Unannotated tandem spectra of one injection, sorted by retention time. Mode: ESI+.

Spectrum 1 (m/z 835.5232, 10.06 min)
strong (>30%): 173.0781
medium (5-30%): 117.0630 174.0832 252.0879 457.2659 609.7435 699.4663
weak (<5%): 115.1118 460.1275 495.3226 513.0015 550.0172 663.5311 728.4941 810.2741 818.6125 833.1202 833.5874

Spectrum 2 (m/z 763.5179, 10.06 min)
strong (>30%): 101.0711
medium (5-30%): 117.0933 176.0788 215.1419 233.1609 297.1261 309.1781 415.9311 494.3435 516.3479 592.1761 663.4471 667.0978 667.3337 699.4794 728.4910 753.0255 761.5392

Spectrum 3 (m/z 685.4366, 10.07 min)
strong (>30%): 685.4361

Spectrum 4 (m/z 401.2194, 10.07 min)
strong (>30%): 352.6783 399.3083
medium (5-30%): 117.9603 119.9538 151.9899 262.0439 263.9547 278.0693 309.9622 352.7217 353.1770 353.6821 354.1749 373.1855 375.9551 378.0026 390.2013 391.2038

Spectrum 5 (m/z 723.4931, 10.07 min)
strong (>30%): 685.4352 686.4392
medium (5-30%): 439.2024 495.2656 551.3284 607.3843 663.4507 664.4563 687.4452
weak (<5%): 383.1402 496.2644 552.3317 608.3911 665.4590

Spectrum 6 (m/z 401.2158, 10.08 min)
strong (>30%): 352.6754 353.1797 399.3071
medium (5-30%): 107.9676 189.9442 209.1124 278.0883 284.9884 317.1340 325.1315 325.6589 329.0858 344.6672 353.6747 358.9977 360.1948 399.3431 401.2111

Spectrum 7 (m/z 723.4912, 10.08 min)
strong (>30%): 685.4359
medium (5-30%): 495.2623 551.3313 607.3884 663.4530 686.4397
weak (<5%): 383.1422 439.2067 440.2023 496.2663 552.3406 608.3853 664.4575 687.4418

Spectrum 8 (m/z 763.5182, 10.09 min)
strong (>30%): 101.0713
medium (5-30%): 103.1319 117.0879 186.1277 225.1548 264.1708 278.9332 284.8738 293.1876 307.7014 467.8143 474.3865 492.7233 592.2202 605.3997 612.4224 625.0643 763.5146

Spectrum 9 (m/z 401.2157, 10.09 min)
strong (>30%): 352.6779 353.6728 377.9994 399.3089
medium (5-30%): 115.9627 126.9677 148.9650 149.9834 347.9916 353.1831 354.1782 357.9937 358.9986 360.1851 367.9969 368.9970 378.9986 389.7045

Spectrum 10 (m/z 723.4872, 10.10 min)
strong (>30%): 685.4355 686.4365
medium (5-30%): 495.2672 551.3289 663.4545 687.4418
weak (<5%): 327.0753 383.1381 439.1994 440.2043 496.2682 552.3270 607.3889 608.3958 664.4577 685.3392 686.4977

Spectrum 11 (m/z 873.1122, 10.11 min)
strong (>30%): 873.1105
medium (5-30%): 139.0762 158.1084 175.1338 217.1006 468.3112 564.1089 830.0857 855.0881 869.1576 869.6062 869.8448 870.1204 870.5033 870.6298 870.6753 870.9204 871.1331

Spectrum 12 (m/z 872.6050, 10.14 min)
strong (>30%): 872.6096
medium (5-30%): 217.1048 370.3244 538.1086 570.7316 619.4194 793.1027 826.0819 826.6614 865.6248 868.3273 868.6400 869.0746 869.5961 869.9764 870.1066 870.6015 870.9268

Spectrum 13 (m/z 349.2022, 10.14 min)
strong (>30%): 180.1471 181.0332 194.9615 333.1860 347.1776
medium (5-30%): 141.1399 173.1348 221.1192 222.9948 303.1466 319.2016 346.9929

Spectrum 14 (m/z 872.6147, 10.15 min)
strong (>30%): 872.6113
medium (5-30%): 107.9610 209.0798 221.1146 266.2333 277.1075 344.9873 603.9076 653.0319 683.6946 759.6119 762.8196 825.8000 868.8670 869.1255 869.4692 870.1065 870.6304

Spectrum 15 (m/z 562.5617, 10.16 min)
strong (>30%): 562.5632
medium (5-30%): 121.0775 182.9716 264.9790 281.2897 282.2742 282.3078 283.2899 310.3204 335.0167 339.2401 370.8700 405.1696 445.2846 496.9781 538.8546 559.5067 560.5293

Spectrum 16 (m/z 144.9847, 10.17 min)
strong (>30%): 121.9655 131.9619
medium (5-30%): 133.9607
weak (<5%): 102.9554 116.9726 122.9710

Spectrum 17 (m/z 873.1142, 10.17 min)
strong (>30%): 871.1287 873.1221
medium (5-30%): 77.9702 91.0788 139.0338 217.0531 217.1021 351.2087 364.1644 433.0025 573.0037 703.0414 822.8416 868.8544 869.0941 870.2964 870.3582 870.9482

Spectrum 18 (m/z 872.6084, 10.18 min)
strong (>30%): 870.6210 872.6208
medium (5-30%): 269.2247 299.2416 355.1424 368.9870 372.1127 651.6869 673.5369 703.1436 753.9792 758.0193 841.0771 865.4711 869.2822 869.6125 869.8464 870.1124

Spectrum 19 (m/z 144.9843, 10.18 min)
strong (>30%): 121.9662 131.9615 144.9812
medium (5-30%): 123.9624
weak (<5%): 115.9635 122.0900 129.9651 132.9640

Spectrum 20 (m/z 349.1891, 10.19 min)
strong (>30%): 349.1859
medium (5-30%): 86.0572 200.9792 347.1706
weak (<5%): 125.0164 159.1160 181.0498 181.0790 189.0020 275.9032 283.1076 329.1482 331.1836 347.2533

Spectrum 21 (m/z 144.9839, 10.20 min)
strong (>30%): 121.9653 131.9613 144.9817
weak (<5%): 86.0973 103.9581 122.9689 123.9614 133.9599

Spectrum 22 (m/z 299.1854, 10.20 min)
strong (>30%): 299.1839
medium (5-30%): 137.0938 149.0457 164.9992 186.9285 231.0541 238.1118 253.1768 297.1714 297.2390
weak (<5%): 82.9449 283.1681

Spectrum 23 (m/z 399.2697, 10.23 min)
strong (>30%): 101.1173 115.9642 126.9732 137.0544 183.0947 234.1537 313.9414 367.9945 393.9719 397.1838
medium (5-30%): 118.9626 134.9756 138.0580 161.0076 189.9420 335.1437 343.9999 350.0058

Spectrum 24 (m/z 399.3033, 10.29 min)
strong (>30%): 399.3092
medium (5-30%): 74.9368 117.9568 133.9758 190.9027 196.0798 197.0093 245.9410 309.1335 367.9912 378.0033 397.1780
weak (<5%): 126.9696 161.9683 179.9876 208.9635 276.9744 327.1393

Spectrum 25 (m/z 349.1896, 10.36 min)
strong (>30%): 349.1850
medium (5-30%): 160.9800 197.0099 235.0887 249.0666 277.1981 292.0795 301.0628 331.0464 347.1707
weak (<5%): 217.0915 252.0675 291.1536 293.0529 294.1402 331.0990 333.1978

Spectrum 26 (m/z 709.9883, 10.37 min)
strong (>30%): 707.2380 709.9816
medium (5-30%): 177.1204 190.9022 233.1762 343.3156 405.2406 413.2271 496.3369 503.3224 512.3428 521.8434 555.3733 583.4033 604.0828 608.3754 672.8915 706.6833

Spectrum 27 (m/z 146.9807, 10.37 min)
strong (>30%): 123.9633 133.9597 146.9794
medium (5-30%): 107.0730 116.9542 119.9898 120.0519 126.0773 134.9626
weak (<5%): 105.9535 125.9750 128.9641

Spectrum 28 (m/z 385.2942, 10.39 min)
strong (>30%): 383.2730 385.2890
medium (5-30%): 80.9489 123.0423 125.0213 148.9563 179.0545 186.9821 190.9044 203.0391 203.0646 209.0795 212.8091 253.1071 255.1207 338.3503 349.2665 383.1785

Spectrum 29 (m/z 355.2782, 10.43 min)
strong (>30%): 355.2816
medium (5-30%): 123.0406 217.0761 218.9213 230.1496 240.9332 295.2445 314.1952 353.1976
weak (<5%): 87.0451 98.0585 175.0097 217.0081 353.1370 353.2467 353.3559

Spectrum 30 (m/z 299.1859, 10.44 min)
strong (>30%): 140.1081 174.0120 242.1038 272.1753 282.9744 297.1479

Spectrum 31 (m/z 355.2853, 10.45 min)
strong (>30%): 355.2801
medium (5-30%): 115.9716 123.0393 180.0672 205.1431 209.0831 226.9506 288.1602 353.1573 353.1929 353.2376
weak (<5%): 185.0794 218.9132 221.0659 223.0997 271.0021 314.1183 353.2750

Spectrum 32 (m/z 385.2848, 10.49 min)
strong (>30%): 197.0815 326.1348 383.2778
medium (5-30%): 107.0080 118.9625 126.0274 132.9837 209.0759 236.9224 249.1073 254.1062 255.1221 319.2263 323.1796
